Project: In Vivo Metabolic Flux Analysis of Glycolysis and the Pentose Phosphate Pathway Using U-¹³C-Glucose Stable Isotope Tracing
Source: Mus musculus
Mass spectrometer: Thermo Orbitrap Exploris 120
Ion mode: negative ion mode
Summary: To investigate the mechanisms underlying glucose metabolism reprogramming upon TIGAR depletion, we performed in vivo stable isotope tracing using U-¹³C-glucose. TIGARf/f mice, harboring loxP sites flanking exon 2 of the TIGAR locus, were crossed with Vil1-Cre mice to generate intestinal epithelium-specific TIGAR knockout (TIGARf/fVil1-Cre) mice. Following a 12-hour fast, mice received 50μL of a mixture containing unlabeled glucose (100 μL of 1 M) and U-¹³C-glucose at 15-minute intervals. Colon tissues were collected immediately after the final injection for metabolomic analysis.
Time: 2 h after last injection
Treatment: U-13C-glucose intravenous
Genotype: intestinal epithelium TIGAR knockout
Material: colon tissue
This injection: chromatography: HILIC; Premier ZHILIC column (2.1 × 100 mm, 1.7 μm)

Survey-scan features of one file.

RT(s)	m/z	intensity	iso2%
250	79.5607	8.4e5	-
250	619.0195	7.3e5	-
250	701.0225	6.3e5	-
250	76.2561	4.6e5	-
250	280.9786	4.1e5	-
250	726.9941	3.9e5	-
250	88.6722	3.2e5	-
250	252.0660	2.4e5	-
250	831.5446	2.2e5	-
250	1002.5501	1.4e6	-
250	692.0721	9.1e5	-
250	774.0752	7.7e5	-
250	448.0367	6.5e5	-
250	606.7538	5.1e5	-
250	106.7838	4.3e5	-
251	961.5485	1.3e6	-
251	537.0167	9.8e5	-
251	1014.5311	6.5e5	-
251	882.0524	4.8e5	-
251	362.9817	3.7e5	-
251	305.0346	1.4e6	-
251	364.0602	1.1e6	-
251	282.0571	1.1e6	-
251	1043.5522	9.4e5	-
251	127.0013	9.3e5	-
251	690.9937	2.4e5	-
251	291.0074	9.6e5	-
251	367.0291	3.1e5	-
251	143.0217	2.0e6	-
251	1014.0293	9.3e5	-
251	645.9888	9.2e5	-
251	97.6723	6.2e5	-
251	509.0216	5.9e5	-
251	482.9796	5.2e5	-
251	492.9903	4.4e5	-
251	775.0467	3.1e5	-
252	610.0690	1.2e6	-
252	529.0379	8.1e5	-
252	718.0465	6.6e5	-
252	891.5267	4.6e5	-
252	973.5297	4.6e5	-
252	209.0043	3.9e5	-
252	903.0055	1.6e6	-
252	985.0083	1.5e6	-
252	528.0662	1.4e6	-
252	813.0156	9.7e5	-
252	1003.0509	6.9e5	-
252	316.9789	5.5e5	-
252	390.0337	5.2e5	-
252	856.0787	4.4e5	-
252	120.0316	4.1e5	-
252	212.0652	3.7e5	-
252	141.0101	3.5e5	-
252	134.0472	3.0e5	-
252	634.0561	2.7e5	-
252	399.9796	1.9e6	-
252	738.9997	1.8e6	-
252	731.0123	1.6e6	-
252	446.0631	1.5e6	-
252	398.9820	1.0e6	-
252	973.0278	9.3e5	-
252	455.0135	6.2e5	-
252	223.0272	5.2e5	-
252	410.9873	4.9e5	-
252	99.0063	4.1e5	-
252	809.9949	3.8e5	-
252	449.0320	3.7e5	-
252	608.9908	3.2e5	-
252	698.0280	3.1e5	-
252	366.0334	2.7e5	-
252	821.0026	1.7e6	-
252	480.9850	1.6e6	-
252	727.9921	6.0e5	-
252	862.0046	4.7e5	-
252	650.0127	4.5e5	-
252	116.9725	4.1e5	-
252	370.0165	3.1e5	-
252	111.0200	2.3e5	-
253	656.9963	1.2e6	-
253	944.0074	2.9e5	-
253	171.0275	6.2e5	-
253	986.0114	4.7e5	-
253	259.0911	4.1e5	-
253	179.0561	3.5e5	-
253	895.0183	5.3e5	-
253	740.0027	3.9e5	-
253	463.0123	2.4e5	-
253	797.0170	2.4e5	-
254	345.0154	4.3e5	-
254	728.9923	2.7e5	-
254	726.9943	2.6e5	-
254	563.9858	1.3e6	-
254	574.9935	7.6e5	-
254	693.0436	5.7e5	-
254	530.0402	2.6e5	-
254	568.0093	2.4e5	-
254	89.0244	1.8e6	-
254	112.0516	1.7e6	-
254	249.0527	1.1e6	-
255	317.9767	1.4e6	-
255	135.0299	9.7e5	-
255	75.7819	2.4e5	-
255	928.0431	1.2e6	11
255	1010.0456	6.3e5	-
255	168.9894	4.6e5	-
255	530.9815	3.8e5	-
255	952.0042	3.3e5	-
255	194.9641	3.0e5	-
255	284.9723	2.7e5	-
255	1034.0063	2.3e5	-
255	413.0589	2.3e5	-
255	84.8935	2.2e5	-
255	567.0264	2.2e6	9
255	485.0233	2.0e6	10
255	731.0326	1.9e6	-
255	112.0517	1.8e6	-
255	403.0203	1.6e6	11
255	813.0358	1.4e6	8
255	145.9655	1.1e6	-
255	895.0400	5.8e5	-
255	616.0056	5.4e5	-
255	698.0281	5.2e5	-
255	698.0077	5.1e5	-
255	780.0103	4.9e5	-
255	534.0222	4.8e5	-
255	780.0312	4.7e5	-
255	321.0172	4.6e5	-
255	787.9983	3.9e5	-
255	870.0010	3.5e5	-
255	977.0428	3.1e5	-
255	577.0649	3.1e5	-
255	659.0685	2.9e5	-
255	616.0246	4.7e5	-
255	546.2529	2.9e5	-
255	862.0353	2.7e5	-
255	578.9823	2.4e5	-
255	665.0034	2.4e5	-
256	441.2031	4.3e5	-
256	452.0194	4.2e5	-
256	705.9952	3.9e5	-
256	495.0618	2.8e5	-
256	534.0020	2.8e5	-
256	220.0261	2.6e5	-
256	266.0316	2.3e5	-
257	200.0540	1.5e6	-
257	85.0043	4.7e5	-
257	217.0330	2.4e5	-
257	112.0517	1.6e6	-
257	119.0170	7.3e5	-
257	423.1120	3.1e5	-
258	341.1089	1.5e6	-
258	236.9769	3.8e5	-
258	241.0929	2.2e6	-
258	208.1190	1.5e6	-
258	88.0404	6.5e5	-
258	116.9285	5.4e5	-
258	221.0307	4.4e5	-
258	378.1042	2.7e5	-
258	754.9737	2.2e5	-
258	124.0074	1.5e6	-
258	204.1241	3.6e5	-
258	129.0194	6.8e5	-
258	396.2180	3.0e5	-
259	174.0408	7.5e5	-
259	265.1479	3.3e5	-
259	88.0404	5.3e5	-
260	242.0799	3.1e5	-
260	134.0472	2.9e5	-
261	124.0074	1.2e6	-
261	129.0194	9.9e5	-
261	238.9688	2.2e5	-
261	198.0496	3.2e5	-
261	92.0345	3.0e5	-
262	75.0088	1.2e6	-
262	74.0247	7.6e5	-
262	116.0466	2.8e5	-
262	165.0407	6.6e5	-
262	179.0561	8.1e5	-
262	88.0404	4.5e5	-
262	196.9943	2.3e5	-
262	124.0074	1.0e6	-
262	215.0328	2.6e5	-
263	172.9579	4.3e5	-
263	136.0333	3.6e5	-
263	112.0517	1.4e6	-
263	142.9986	7.4e5	-
264	129.0194	7.1e5	-
264	88.0404	4.5e5	-
264	236.9528	3.6e5	-
264	114.9341	3.2e5	-
264	190.9860	2.4e5	-
264	327.1029	2.2e5	-
264	112.0517	1.4e6	-
264	191.9838	5.9e5	-
264	117.9287	6.0e5	-
264	172.9579	4.5e5	-
265	154.9474	7.8e5	-
265	195.9058	3.8e5	-
265	112.0517	1.3e6	-
265	114.9341	2.7e5	-
